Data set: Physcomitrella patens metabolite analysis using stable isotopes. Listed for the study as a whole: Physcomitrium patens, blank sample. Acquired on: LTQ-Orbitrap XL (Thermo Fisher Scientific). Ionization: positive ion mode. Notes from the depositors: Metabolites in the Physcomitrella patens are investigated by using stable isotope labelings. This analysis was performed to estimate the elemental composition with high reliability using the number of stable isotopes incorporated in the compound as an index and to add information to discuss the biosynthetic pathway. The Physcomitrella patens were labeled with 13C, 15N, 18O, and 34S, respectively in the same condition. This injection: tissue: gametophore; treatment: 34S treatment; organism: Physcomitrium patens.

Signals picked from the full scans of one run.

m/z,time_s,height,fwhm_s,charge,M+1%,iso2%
351.122,412,1.4e5,11,-,-,-
269.084,412,1.4e5,12,-,-,-
148.097,412,1.4e5,11,-,-,-
561.214,412,1.4e5,12,-,-,-
367.171,412,1.4e5,10,-,-,-
351.069,412,1.3e5,30,-,-,-
133.050,412,1.3e5,6,-,-,-
615.188,413,7.3e5,6,-,-,-
386.067,413,7.0e5,6,-,-,-
430.192,413,6.7e5,6,-,-,-
344.134,413,6.6e5,8,1,14,-
308.081,413,6.0e5,15,-,-,-
414.197,413,5.8e5,7,-,-,-
677.177,413,5.2e5,6,-,-,-
666.283,413,5.1e5,10,1,32,-
148.060,413,5.1e5,15,-,-,-
203.139,413,5.0e5,8,-,-,-
346.124,413,5.0e5,8,-,-,-
694.204,413,4.3e5,6,1,26,-
501.145,413,3.7e5,11,-,-,-
618.224,413,3.7e5,5,-,-,-
307.083,413,3.7e5,15,2,23,-
406.146,413,3.4e5,8,-,-,-
664.117,413,3.4e5,10,-,-,-
382.135,413,3.3e5,8,-,-,-
348.070,413,3.3e5,8,-,-,-
309.079,413,3.2e5,15,-,-,-
130.086,413,3.2e5,8,-,-,-
218.102,413,3.2e5,8,-,-,-
682.278,413,3.1e5,8,-,-,-
342.139,413,3.1e5,8,-,-,-
746.249,413,3.0e5,11,1,34,-
682.220,413,2.9e5,8,-,-,-
520.189,413,2.8e5,8,-,-,-
622.255,413,2.8e5,8,-,-,-
416.213,413,2.8e5,10,-,-,-
290.135,413,2.8e5,6,-,-,-
360.140,413,2.8e5,10,-,-,-
351.078,413,2.7e5,8,-,-,-
534.204,413,2.7e5,8,-,-,-
